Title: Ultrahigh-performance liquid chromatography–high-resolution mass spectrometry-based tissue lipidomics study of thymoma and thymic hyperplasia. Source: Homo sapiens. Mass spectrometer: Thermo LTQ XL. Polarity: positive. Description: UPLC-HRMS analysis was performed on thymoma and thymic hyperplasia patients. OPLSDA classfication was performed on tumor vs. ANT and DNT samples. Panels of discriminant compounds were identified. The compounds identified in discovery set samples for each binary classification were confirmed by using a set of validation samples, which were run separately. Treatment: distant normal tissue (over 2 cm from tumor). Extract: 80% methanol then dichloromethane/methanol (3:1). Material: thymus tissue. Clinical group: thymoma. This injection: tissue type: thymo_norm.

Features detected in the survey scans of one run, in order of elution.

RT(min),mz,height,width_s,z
4.91,168.123,7.9e3,159,-
4.91,548.516,5.8e3,6,1
4.91,689.176,5.1e3,15,1
4.97,675.542,2.5e4,11,1
4.97,562.564,6.9e3,9,1
4.97,698.179,4.8e3,11,1
4.97,447.381,4.0e3,8,-
4.99,416.372,4.1e3,74,-
5.01,547.518,2.3e4,8,1
5.01,686.554,7.1e3,11,1
5.01,196.856,5.1e3,7,-
5.01,149.128,2.5e3,21,-
5.03,652.633,2.2e4,8,1
5.05,714.210,1.0e4,16,1
5.05,136.061,4.0e3,86,-
5.07,132.101,6.0e4,12,-
5.07,574.532,2.6e3,9,-
5.09,831.569,2.6e3,19,-
5.11,626.213,1.2e4,8,1
5.13,526.517,4.4e4,7,1
5.13,654.244,7.6e3,7,1
5.21,830.566,5.4e3,15,-
5.21,196.856,4.7e3,8,-
5.21,102.130,3.1e3,11,-
5.23,130.158,2.1e4,175,-
5.27,572.486,1.0e4,81,1
5.27,103.122,6.1e3,17,-
5.27,680.579,3.3e3,25,-
5.29,633.609,2.5e3,55,-
5.29,198.731,2.5e3,15,-
5.31,144.065,2.7e3,40,-
5.31,260.222,2.4e3,90,-
5.33,198.728,3.3e3,30,-
5.33,129.102,2.7e3,32,-
5.33,754.558,2.5e3,8,1
5.34,132.101,6.1e4,20,-
5.34,698.497,2.3e4,9,-
5.34,196.853,5.7e3,32,-
5.36,850.248,1.9e4,8,1
5.36,878.279,1.6e4,9,1
5.36,114.065,7.4e3,130,-
5.40,699.499,8.9e3,12,1
5.40,246.242,2.9e3,104,-
5.42,1153.716,1.1e4,5,1
5.42,860.561,5.0e3,7,1
5.42,826.591,4.9e3,10,1
5.42,795.561,4.6e3,8,1
5.42,628.584,2.6e3,8,-
5.44,790.555,2.6e3,20,-
5.46,730.536,5.1e4,9,1
5.46,522.147,3.1e3,10,-
5.48,510.486,4.0e3,12,-
5.50,384.346,4.3e4,20,-
5.50,267.982,2.3e4,18,-
5.50,221.060,7.1e3,49,-
5.50,788.518,4.4e3,13,1
5.50,398.986,4.2e3,8,-
5.50,802.592,3.7e3,14,1
5.50,265.195,3.1e3,17,-
5.50,522.883,2.6e3,18,-
5.50,782.569,2.5e3,9,-
5.50,244.190,2.5e3,188,-
5.50,160.133,2.4e3,52,-
5.52,265.008,1.6e4,13,-
5.52,378.999,1.1e4,11,-
5.52,134.986,8.9e3,42,-
5.52,518.912,4.3e3,13,-
5.52,259.965,2.8e3,19,-
5.52,426.980,2.8e3,9,-
5.52,434.910,2.8e3,15,-
5.52,490.918,2.7e3,23,-
5.52,514.954,2.7e3,11,-
5.52,429.073,2.6e3,9,-
5.53,384.934,2.1e4,10,-
5.53,104.106,1.9e4,244,-
5.53,338.341,1.6e4,11,1
5.53,283.018,8.5e3,11,-
5.53,272.937,6.7e3,10,-
5.53,356.939,6.7e3,12,-
5.53,431.350,6.6e3,9,-
5.53,150.112,5.4e3,44,-
5.53,433.365,5.2e3,8,-
5.53,224.956,4.7e3,8,-
5.53,307.054,4.3e3,12,-
5.53,318.942,4.3e3,15,-
5.53,194.117,4.0e3,83,-
5.53,340.924,3.5e3,8,-
5.53,494.967,3.5e3,19,-
5.53,504.969,3.5e3,11,-
5.53,502.314,3.3e3,26,-
5.53,122.080,2.8e3,12,-
5.55,487.038,1.0e4,11,-
5.55,223.148,7.5e3,32,-
5.55,406.916,7.4e3,12,-
5.55,494.563,6.6e3,11,1
5.55,488.392,4.9e3,49,-
5.55,312.930,3.2e3,10,-
5.55,143.081,2.8e3,114,-
5.57,385.349,6.6e3,20,-
5.57,771.561,6.5e3,21,-
